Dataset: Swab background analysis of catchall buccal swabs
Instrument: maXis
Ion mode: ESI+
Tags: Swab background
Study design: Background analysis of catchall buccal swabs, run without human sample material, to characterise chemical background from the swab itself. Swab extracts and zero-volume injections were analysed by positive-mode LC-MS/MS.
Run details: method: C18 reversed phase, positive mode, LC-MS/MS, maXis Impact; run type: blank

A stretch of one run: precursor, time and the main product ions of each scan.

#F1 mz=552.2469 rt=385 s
- +++ (> 33 %): 155.0706
- ++ (8–33 %): 111.0439,156.0729,173.0822,208.1034,217.1074,358.1610,444.1959,552.2449
- + (≤ 8 %): 127.0744

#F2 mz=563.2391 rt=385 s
- +++ (> 33 %): 155.0711,251.0805,273.0634,560.2297,560.7302,563.2390
- ++ (8–33 %): 111.0452,173.0808,291.0742,361.1164

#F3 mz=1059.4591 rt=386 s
- +++ (> 33 %): 1059.4614
- + (≤ 8 %): 155.0706,173.0820,217.1034,218.1074,389.1745,397.2125,605.2840,694.2061,1038.4912

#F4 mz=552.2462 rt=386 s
- +++ (> 33 %): 155.0705
- ++ (8–33 %): 83.0494,111.0454,127.0777,173.0829,217.1082,261.1313,358.1601,444.1974,552.2397

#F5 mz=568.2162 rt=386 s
- +++ (> 33 %): 155.0708,217.1072,289.0379
- ++ (8–33 %): 111.0461,156.0760,173.0810,271.0289,374.1267,377.0918,379.0876

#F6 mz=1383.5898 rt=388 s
- +++ (> 33 %): 1383.5994
- ++ (8–33 %): 433.2040
- + (≤ 8 %): 173.0844,217.1082,261.1358,477.2407,1106.9304,1166.6250,1363.5839,1379.6377

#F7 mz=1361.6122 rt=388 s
- +++ (> 33 %): 155.0700,173.0820,217.1063,219.0771,389.1790,433.2059,434.2130,649.3058,865.3981,1361.6071

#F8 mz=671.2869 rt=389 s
- +++ (> 33 %): 671.2891
- ++ (8–33 %): 155.0708,208.1074,285.0112
- + (≤ 8 %): 103.0776,116.1117,196.1206,261.1334,633.1888,669.7795

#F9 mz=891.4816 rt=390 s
- +++ (> 33 %): 891.4800
- ++ (8–33 %): 103.0765,155.0704,173.0852,199.0977,217.1103,399.2209,433.2036,434.2072,888.3936

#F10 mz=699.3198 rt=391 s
- +++ (> 33 %): 699.3146
- ++ (8–33 %): 103.0775,172.1005,361.1146,577.1108,582.2758
- + (≤ 8 %): 155.0694,262.1415,285.0143,652.2388

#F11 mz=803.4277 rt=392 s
- +++ (> 33 %): 803.4281
- + (≤ 8 %): 103.0755,133.0843,149.0826,217.1044,251.0791,398.2172,451.2526,777.3114,801.3475

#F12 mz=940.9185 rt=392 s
- +++ (> 33 %): 940.9188
- ++ (8–33 %): 155.0718,173.0816,433.2065
- + (≤ 8 %): 217.1093,305.1233,699.3118,876.8964,936.9402,938.3914

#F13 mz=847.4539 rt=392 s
- +++ (> 33 %): 847.4527
- ++ (8–33 %): 155.0737,173.0804,217.1060,389.1778,398.2260,777.8233
- + (≤ 8 %): 134.0924,135.0103,345.1506

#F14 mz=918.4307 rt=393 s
- +++ (> 33 %): 155.0695,156.0755,173.0817,217.1069,261.1339,345.1552,389.1815,433.2062,649.3016,914.4476

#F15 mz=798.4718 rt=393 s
- +++ (> 33 %): 397.2129,398.2141,429.2694
- ++ (8–33 %): 103.0728,133.0854,147.1034,177.1139,441.2341,781.4546,798.4707

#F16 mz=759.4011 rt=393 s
- +++ (> 33 %): 759.3998
- + (≤ 8 %): 133.0837,155.0706,308.0859,389.1768,389.2158,399.2239,407.2252,644.0173,757.3187

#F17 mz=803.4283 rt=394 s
- +++ (> 33 %): 803.4259
- ++ (8–33 %): 103.0766,111.0465,147.0997,155.0708
- + (≤ 8 %): 173.0779,323.1099,389.1711,703.2797,777.8496

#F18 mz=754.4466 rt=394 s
- +++ (> 33 %): 147.1024,385.2423,397.2111,398.2132,751.3264
- ++ (8–33 %): 103.0765,133.0880,155.0684,386.2438,752.3193

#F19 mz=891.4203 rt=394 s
- +++ (> 33 %): 155.0714,173.0806,217.1059,891.4106
- ++ (8–33 %): 111.0439,880.4247,880.9261,881.4211,888.3883,889.3939

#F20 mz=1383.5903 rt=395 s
- +++ (> 33 %): 1383.5939
- + (≤ 8 %): 155.0720,217.1052,219.0780,433.2022,649.3021,650.3062,651.2682,700.2766,700.7844

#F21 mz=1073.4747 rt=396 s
- +++ (> 33 %): 1073.4750
- + (≤ 8 %): 107.0492,132.9896,172.0944,520.0763,622.0279,993.5840,1000.1312,1052.5039,1058.3666

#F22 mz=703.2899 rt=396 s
- +++ (> 33 %): 703.2902
- ++ (8–33 %): 111.0422,155.0710,173.0822,217.1063,219.0773,361.1175,700.2808,700.7819,701.2892

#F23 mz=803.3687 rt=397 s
- +++ (> 33 %): 155.0706,803.3646
- ++ (8–33 %): 111.0437,173.0806,217.1061,389.1782,433.2083,792.3746,792.8707
- + (≤ 8 %): 793.3724

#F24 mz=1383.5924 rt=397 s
- +++ (> 33 %): 1383.5929
- + (≤ 8 %): 217.1057,254.0986,261.1295,389.1808,433.2084,493.2624,650.3148,1060.7155,1363.6176

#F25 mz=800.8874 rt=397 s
- +++ (> 33 %): 155.0710,792.3722
- ++ (8–33 %): 111.0430,173.0815,217.1072,389.1820,576.2789,684.3262,792.8775,793.3760

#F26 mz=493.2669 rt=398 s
- +++ (> 33 %): 393.1773,493.2669
- ++ (8–33 %): 349.1830,394.1828,395.1815
- + (≤ 8 %): 102.9221,303.8673,335.8154,388.1322,463.7710

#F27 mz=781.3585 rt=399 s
- +++ (> 33 %): 155.0709,781.3568
- ++ (8–33 %): 111.0439,173.0798,217.1079,770.8659,771.3699
- + (≤ 8 %): 554.2664,770.3625,778.8591

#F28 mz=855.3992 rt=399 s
- +++ (> 33 %): 855.3998
- + (≤ 8 %): 155.0701,173.0789,760.3492,852.4473,852.8563,852.9439,853.3549,853.4432,853.8748

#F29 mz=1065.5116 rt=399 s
- +++ (> 33 %): 155.0714,173.0820,217.1087,389.1817,1065.5118
- ++ (8–33 %): 111.0449,390.1853,433.2083,605.2820,1021.4861

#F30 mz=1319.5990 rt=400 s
- +++ (> 33 %): 1319.5992
- + (≤ 8 %): 155.0732,433.2101,668.2859,668.7853,669.2871,1297.6084,1298.6205,1299.6206,1300.6188

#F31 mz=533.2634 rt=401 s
- +++ (> 33 %): 111.0447,155.0719,173.0831
- ++ (8–33 %): 129.0553,156.0741,200.1044,208.1024,217.1085,261.1357,389.1867

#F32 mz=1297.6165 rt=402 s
- +++ (> 33 %): 155.0725,217.1096,433.2101,1297.6166
- ++ (8–33 %): 173.0827,389.1840,434.2140,605.2835,649.3114,865.4119

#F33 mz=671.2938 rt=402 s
- +++ (> 33 %): 155.0722,671.2930
- ++ (8–33 %): 111.0451,173.0820,361.1191,660.8002,668.2850,668.7872,669.2883
- + (≤ 8 %): 251.0819

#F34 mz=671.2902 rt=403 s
- +++ (> 33 %): 155.0711,671.2891
- ++ (8–33 %): 361.1187,668.2802,668.7834
- + (≤ 8 %): 111.0447,173.0824,251.0814,660.7977,669.2857

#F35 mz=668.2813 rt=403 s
- +++ (> 33 %): 155.0713,668.2810
- ++ (8–33 %): 111.0447,173.0813,217.1100,251.0819,273.0643,291.0766,361.1184,660.2983

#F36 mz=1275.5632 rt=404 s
- +++ (> 33 %): 1275.5614
- ++ (8–33 %): 217.1134,433.2079
- + (≤ 8 %): 129.0904,174.0855,434.2029,672.3027,1057.5294,1070.5389,1254.5970

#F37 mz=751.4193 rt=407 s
- +++ (> 33 %): 103.0755,147.1045,268.0019,268.9814,285.0099,286.0093,287.0066,311.0266
- ++ (8–33 %): 147.0448,267.0033

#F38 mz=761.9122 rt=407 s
- +++ (> 33 %): 103.0766,147.0478,266.9977,285.0092,287.0067,311.0268,325.0392
- ++ (8–33 %): 147.1021,286.0087,328.8390

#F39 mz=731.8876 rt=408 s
- +++ (> 33 %): 103.0752,266.9989,285.0096,286.0107,311.0267
- ++ (8–33 %): 147.1045,148.0514,155.0705,268.9835,287.0102

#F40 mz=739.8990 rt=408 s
- +++ (> 33 %): 103.0754,147.0982,267.0001,268.9775,285.0092,286.0122,311.0241,313.0399
- ++ (8–33 %): 191.1293,319.1761

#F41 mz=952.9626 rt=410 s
- +++ (> 33 %): 155.0706,217.1075
- ++ (8–33 %): 173.0835,261.1329,316.1518,389.1781,433.2057,944.4460,944.9540,945.4499

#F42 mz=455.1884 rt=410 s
- +++ (> 33 %): 455.1874
- ++ (8–33 %): 123.0816,175.0512,193.0609
- + (≤ 8 %): 109.1059,177.9997,194.0641,225.0770,262.0416,315.1356

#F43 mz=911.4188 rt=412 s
- +++ (> 33 %): 155.0712,911.4158
- ++ (8–33 %): 173.0809,217.1073,261.1329,433.2072,900.4296,900.9237,901.4262,908.4180

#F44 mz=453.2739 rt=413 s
- +++ (> 33 %): 123.0812,175.0521,193.0608
- ++ (8–33 %): 108.0555,124.0859,125.0837,155.0657,194.0668,315.1328
- + (≤ 8 %): 155.0905

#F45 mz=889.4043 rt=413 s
- +++ (> 33 %): 155.0708,889.4003
- ++ (8–33 %): 156.0719,217.1062,261.1336,297.1228,433.2038,878.4099,878.9062,887.3801

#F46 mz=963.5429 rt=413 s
- +++ (> 33 %): 493.2680
- ++ (8–33 %): 111.0436,149.0764,155.0739,164.9380,190.0978,393.1731,494.2704,772.3832,960.5056

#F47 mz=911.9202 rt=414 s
- +++ (> 33 %): 217.1111,261.1328,911.9162
- ++ (8–33 %): 129.0918,155.0705,156.0725,397.2077,640.3026,792.8821,871.3653

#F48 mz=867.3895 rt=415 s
- +++ (> 33 %): 155.0703,867.3892
- ++ (8–33 %): 111.0460,173.0815,217.1101,261.1355,365.1714,389.1742,433.2113,780.3317

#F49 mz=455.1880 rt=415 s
- +++ (> 33 %): 455.1883
- + (≤ 8 %): 103.0776,123.0829,172.0997,247.0900,266.9176,285.0073,312.1860,347.2199,379.1876

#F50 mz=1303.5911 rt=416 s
- +++ (> 33 %): 1303.5909
- + (≤ 8 %): 155.0706,173.0806,217.1078,433.2058,443.2418,650.3142,1282.6077,1283.6128,1299.6410

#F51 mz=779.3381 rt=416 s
- +++ (> 33 %): 779.3387
- ++ (8–33 %): 155.0709,776.3284,776.8309,777.3351
- + (≤ 8 %): 156.0732,173.0806,217.1076,768.3475,768.8478

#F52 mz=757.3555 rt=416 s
- +++ (> 33 %): 155.0712,173.0817
- ++ (8–33 %): 111.0444,208.1025,217.1078,261.1333,316.1520,389.1805,433.2067
- + (≤ 8 %): 156.0744

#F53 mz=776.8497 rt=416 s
- +++ (> 33 %): 155.0714
- ++ (8–33 %): 111.0436,173.0816,217.1067,361.1159,433.2052,552.2454,768.3442,768.8475,769.3486

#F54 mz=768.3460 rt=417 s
- +++ (> 33 %): 155.0708
- ++ (8–33 %): 111.0444,173.0811,217.1077,389.1797,433.2058,444.1971,552.2457,552.7469,768.3453

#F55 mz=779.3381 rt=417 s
- +++ (> 33 %): 779.3383
- ++ (8–33 %): 155.0706,776.3291,776.8291
- + (≤ 8 %): 111.0439,173.0806,217.1071,768.3450,768.8472,777.3332

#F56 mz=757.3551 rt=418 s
- +++ (> 33 %): 155.0709,173.0814,217.1077
- ++ (8–33 %): 111.0441,156.0742,208.1026,261.1332,316.1510,389.1803,433.2063

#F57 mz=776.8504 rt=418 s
- +++ (> 33 %): 155.0713
- ++ (8–33 %): 111.0431,156.0741,173.0824,217.1066,361.1145,660.2963,768.3450,768.8476,769.3433

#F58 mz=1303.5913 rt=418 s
- +++ (> 33 %): 1303.5896
- + (≤ 8 %): 101.0609,103.0816,155.0702,217.1042,459.2058,684.5229,779.8513,830.4358,1160.1626

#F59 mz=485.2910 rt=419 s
- +++ (> 33 %): 485.2888
- ++ (8–33 %): 98.9819,121.0630,133.1135,172.0972,193.0686,199.0954,210.1277,252.9055,254.1029

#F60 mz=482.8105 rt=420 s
- +++ (> 33 %): 107.0488,133.0875,172.0979,172.1362,199.0017,254.0966,350.1831,375.2013,407.2035,442.2176

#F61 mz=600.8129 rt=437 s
- +++ (> 33 %): 103.0743,147.0499,266.9966,283.0321,285.0121,286.0087,297.0480
- ++ (8–33 %): 148.1129,299.0468,495.2744

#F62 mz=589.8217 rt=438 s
- +++ (> 33 %): 103.0762,147.0482,155.0722,266.9948,283.0268,285.0106,297.0441
- ++ (8–33 %): 147.1026,191.0728,291.2290

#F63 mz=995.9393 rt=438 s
- +++ (> 33 %): 995.9401
- ++ (8–33 %): 155.0704,173.0797
- + (≤ 8 %): 217.1069,433.2090,984.4360,984.9492,985.4487,992.4237,992.9305

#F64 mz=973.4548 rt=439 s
- +++ (> 33 %): 155.0708,173.0811,217.1079,389.1802,433.2059
- ++ (8–33 %): 156.0741,261.1341,477.2331,605.2793,649.3016

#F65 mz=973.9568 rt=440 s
- +++ (> 33 %): 155.0709,173.0820,217.1076,389.1803
- ++ (8–33 %): 261.1328,316.1519,424.2007,433.2065,605.2775,649.3058

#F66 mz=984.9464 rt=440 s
- +++ (> 33 %): 155.0708,217.1080
- ++ (8–33 %): 173.0820,389.1788,433.2067,552.2498,552.7482,660.2928,768.3461,984.9470

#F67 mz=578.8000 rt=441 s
- +++ (> 33 %): 103.0758,147.1024,283.0286,285.0073,287.0059,297.0452,298.0414,309.0422,345.1911,359.0268

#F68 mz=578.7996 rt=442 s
- +++ (> 33 %): 103.0762,147.1047,266.9973,268.9806,283.0326,285.0099,286.0070,297.0423,299.0455,360.0168

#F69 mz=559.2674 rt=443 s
- +++ (> 33 %): 559.2683
- ++ (8–33 %): 103.0743,133.0877,267.0012,268.0057,283.0314,284.0342,285.0102,297.0451,341.0680

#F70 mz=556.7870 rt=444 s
- +++ (> 33 %): 103.0757,133.0889,147.1014,266.9968,285.0110,297.0474,298.0490,302.0439,319.1737,477.2689

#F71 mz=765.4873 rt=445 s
- +++ (> 33 %): 133.0869,193.0976,291.2333,359.0243,765.4842
- ++ (8–33 %): 147.1017,165.0914,177.1116,194.1006,247.2056

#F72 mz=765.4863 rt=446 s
- +++ (> 33 %): 193.0965,194.1057,209.1179,291.2329,765.4846
- ++ (8–33 %): 103.0744,133.0864,247.2056,335.2563,617.4298

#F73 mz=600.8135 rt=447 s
- +++ (> 33 %): 103.0768,191.1301,268.9775,283.0286,285.0088,297.0469,298.0449,309.0430,319.1721,495.2761

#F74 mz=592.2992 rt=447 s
- +++ (> 33 %): 103.0748,147.0476,297.0467,298.0443,299.0431,309.0445
- ++ (8–33 %): 191.0734,267.0018,283.0317,285.0074

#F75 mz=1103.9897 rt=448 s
- +++ (> 33 %): 1103.9893
- ++ (8–33 %): 155.0704
- + (≤ 8 %): 173.0806,217.1069,433.2076,1092.4918,1093.0011,1093.4940,1100.4807,1100.9839

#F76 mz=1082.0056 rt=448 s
- +++ (> 33 %): 155.0708,217.1080,389.1811,433.2051
- ++ (8–33 %): 156.0739,173.0811,261.1335,477.2290,605.2795,649.3044

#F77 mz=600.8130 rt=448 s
- +++ (> 33 %): 103.0762,147.1020,151.0872,266.9995,283.0271,285.0089,297.0438,309.0478,310.0560,583.3311

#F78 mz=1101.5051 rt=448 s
- +++ (> 33 %): 155.0707,173.0812,217.1067,433.2057,1092.9937,1093.4916
- ++ (8–33 %): 156.0746,389.1778,649.3014,1092.4916

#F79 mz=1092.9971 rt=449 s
- +++ (> 33 %): 155.0704,217.1080
- ++ (8–33 %): 111.0438,156.0740,173.0812,261.1313,389.1780,433.2041,876.8976,1093.0048

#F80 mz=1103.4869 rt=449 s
- +++ (> 33 %): 155.0702,1103.4861
- ++ (8–33 %): 111.0450,217.1072,433.2047,1092.9984,1100.9731
- + (≤ 8 %): 660.3009,1092.5037,1101.4889

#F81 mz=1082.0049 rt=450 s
- +++ (> 33 %): 155.0709,173.0809,217.1066,389.1797,433.2068
- ++ (8–33 %): 261.1327,424.1990,477.2317,605.2772,649.3052

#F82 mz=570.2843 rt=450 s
- +++ (> 33 %): 103.0749,147.0453,266.9975,297.0439,309.0453
- ++ (8–33 %): 285.0092,299.0509,301.1597,345.1879,495.2785

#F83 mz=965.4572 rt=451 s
- +++ (> 33 %): 155.0692,963.4578,965.4601
- ++ (8–33 %): 103.0751,217.1081,261.1329,424.2028,433.2094,434.2113
- + (≤ 8 %): 605.2766

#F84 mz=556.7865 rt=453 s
- +++ (> 33 %): 103.0750,147.0460,172.0965,267.0008,283.0306,285.0081,297.0449,298.0475,309.0521
- ++ (8–33 %): 284.0307

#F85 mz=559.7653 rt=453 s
- +++ (> 33 %): 297.0443,559.7629
- ++ (8–33 %): 103.0724,172.0973,175.0542,254.0987,285.0133,286.0137,298.0436,309.0484

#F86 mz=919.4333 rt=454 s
- +++ (> 33 %): 919.4300
- ++ (8–33 %): 103.0764,299.0438
- + (≤ 8 %): 147.1003,172.1030,287.0099,298.0476,300.0444,895.7717,917.5206

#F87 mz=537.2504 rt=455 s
- +++ (> 33 %): 537.2509
- ++ (8–33 %): 103.0770,147.1012,266.9991,282.2793,285.0083,297.0483,319.1729
- + (≤ 8 %): 191.0693,393.1881

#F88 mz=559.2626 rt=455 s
- +++ (> 33 %): 559.2653
- ++ (8–33 %): 103.0758,164.9328,237.0844,285.0127,297.0452,327.2334,341.0787,451.2562,539.2924

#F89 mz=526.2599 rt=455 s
- +++ (> 33 %): 103.0761,164.0327,268.9769,285.0124,297.0458,309.0414
- ++ (8–33 %): 267.0002,283.0325,301.0407,451.2527

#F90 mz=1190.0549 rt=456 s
- +++ (> 33 %): 155.0702,173.0807,217.1067,433.2073
- ++ (8–33 %): 261.1336,389.1799,434.2105,605.2791,649.3005,821.3798

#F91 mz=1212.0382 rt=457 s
- +++ (> 33 %): 155.0719,1212.0386
- ++ (8–33 %): 173.0804,217.1071,433.2094,1096.5084,1201.0618,1201.5189,1209.5516,1209.9845

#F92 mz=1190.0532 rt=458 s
- +++ (> 33 %): 155.0705,217.1078,433.2039
- ++ (8–33 %): 173.0823,199.0966,261.1326,389.1817,390.1861,605.2816,649.3071

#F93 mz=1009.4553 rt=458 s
- +++ (> 33 %): 1007.4879
- ++ (8–33 %): 103.0775,155.0731,853.5424
- + (≤ 8 %): 103.0391,267.2683,279.1606,415.0271,525.0847,1007.3872

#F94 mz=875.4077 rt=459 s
- +++ (> 33 %): 875.4098
- ++ (8–33 %): 297.0464,299.0453
- + (≤ 8 %): 96.9248,103.0749,172.0963,217.1060,254.1030,434.2100,599.3048

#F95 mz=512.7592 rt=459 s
- +++ (> 33 %): 287.0113,297.0447,298.0431
- ++ (8–33 %): 173.0346,189.0958,193.0960,233.0657,283.0333,285.0093,309.1524

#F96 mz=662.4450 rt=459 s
- +++ (> 33 %): 133.0879,247.2048,291.2297,662.4476
- ++ (8–33 %): 103.0747,121.0653,147.0795,177.1155,205.1090,273.2259

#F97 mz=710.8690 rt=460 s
- +++ (> 33 %): 103.0751,117.0906,134.9803,231.1207,341.0154,359.0269,361.0257,363.1985,385.0422,465.2796

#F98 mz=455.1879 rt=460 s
- +++ (> 33 %): 455.1885
- + (≤ 8 %): 107.9666,164.9263,172.0938,185.0793,193.0642,227.0438,316.9868,354.8896,417.2523

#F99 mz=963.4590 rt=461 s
- +++ (> 33 %): 963.4592
- + (≤ 8 %): 103.0765,147.0515,147.1015,148.1046,298.0471,299.0447,310.0468,311.0438,961.5041

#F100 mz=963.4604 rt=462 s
- +++ (> 33 %): 963.4568
- ++ (8–33 %): 103.0760,147.1003,298.0446,806.7216,959.4861,960.5089
- + (≤ 8 %): 155.0697,299.0463,961.5194

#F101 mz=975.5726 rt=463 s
- +++ (> 33 %): 975.5707
- ++ (8–33 %): 103.0742,221.0848,235.1099,254.0925,281.2466,401.8351,847.8918,972.5577,973.5589

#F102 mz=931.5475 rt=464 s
- +++ (> 33 %): 931.5506
- ++ (8–33 %): 163.0057,177.1087,189.0931,193.0947,217.1087
- + (≤ 8 %): 194.1017,609.3537,766.4905,880.0023

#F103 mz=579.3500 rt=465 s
- +++ (> 33 %): 579.3485
- + (≤ 8 %): 86.0611,103.0735,165.0881,193.0976,199.0954,247.2041,266.9923,300.1499,493.2440

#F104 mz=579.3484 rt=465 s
- +++ (> 33 %): 579.3479
- ++ (8–33 %): 237.0903
- + (≤ 8 %): 133.0865,193.1040,235.1100,253.1207,254.1018,283.1715,344.1520,481.3003

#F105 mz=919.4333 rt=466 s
- +++ (> 33 %): 919.4353
- ++ (8–33 %): 103.0753,299.0440
- + (≤ 8 %): 102.0668,104.0797,155.0696,283.0371,294.2448,301.1372,503.2757

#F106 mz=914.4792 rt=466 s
- +++ (> 33 %): 147.1007,297.0462
- ++ (8–33 %): 103.0751,133.0877,147.0473,283.0318,285.0126,298.0461,342.0713,914.4840

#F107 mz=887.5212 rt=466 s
- +++ (> 33 %): 887.5242
- ++ (8–33 %): 787.4363
- + (≤ 8 %): 155.0647,171.8912,191.0750,253.1713,281.2543,495.2838,665.1403,885.4247

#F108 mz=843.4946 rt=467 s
- +++ (> 33 %): 843.4981
- + (≤ 8 %): 123.0950,150.1124,268.9843,281.2392,282.2542,532.2577,725.4052,744.4207,841.4326

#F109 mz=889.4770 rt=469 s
- +++ (> 33 %): 889.4780
- + (≤ 8 %): 103.0749,133.0836,147.0479,155.0731,191.0741,191.1243,885.5313,887.3738,887.5151

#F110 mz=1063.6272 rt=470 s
- +++ (> 33 %): 1063.6248
- ++ (8–33 %): 133.0879,898.5704
- + (≤ 8 %): 134.0932,177.1097,193.0951,281.1074,291.2339,899.5651,1024.6372

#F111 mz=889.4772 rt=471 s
- +++ (> 33 %): 887.5189,889.4778
- ++ (8–33 %): 103.0728,149.0472,217.1110,312.0278,787.4187,887.3894
- + (≤ 8 %): 89.0591,158.0859

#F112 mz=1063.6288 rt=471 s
- +++ (> 33 %): 1063.6287
- ++ (8–33 %): 133.0813,191.1051,193.1012,291.2271,339.0513,845.9475,898.5614
- + (≤ 8 %): 214.0683,1059.6434

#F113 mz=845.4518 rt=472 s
- +++ (> 33 %): 845.4535
- + (≤ 8 %): 103.0759,147.1037,155.0697,223.0812,239.0943,251.1174,539.3076,841.4988,843.4945

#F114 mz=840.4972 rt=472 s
- +++ (> 33 %): 103.0751,147.1018,221.0861,239.0945,840.4960
- ++ (8–33 %): 147.0491,159.0999,222.0836,240.0973,251.1115

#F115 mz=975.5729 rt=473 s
- +++ (> 33 %): 975.5746
- + (≤ 8 %): 89.0587,103.0748,219.0824,237.0863,291.2335,810.5126,811.5156,875.4703,937.5825

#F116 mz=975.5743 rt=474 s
- +++ (> 33 %): 975.5765
- + (≤ 8 %): 103.0735,133.0839,177.1128,193.0984,809.5118,810.5123,811.5239,875.4824,936.5868

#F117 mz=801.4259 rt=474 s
- +++ (> 33 %): 801.4266
- + (≤ 8 %): 103.0751,147.1021,222.0874,223.0883,239.0966,240.0936,265.1082,798.4791,799.4674

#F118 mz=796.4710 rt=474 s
- +++ (> 33 %): 103.0765,147.1014,221.0835,239.0956,796.4727
- ++ (8–33 %): 133.0858,147.0475,191.0712,207.0857,240.0966
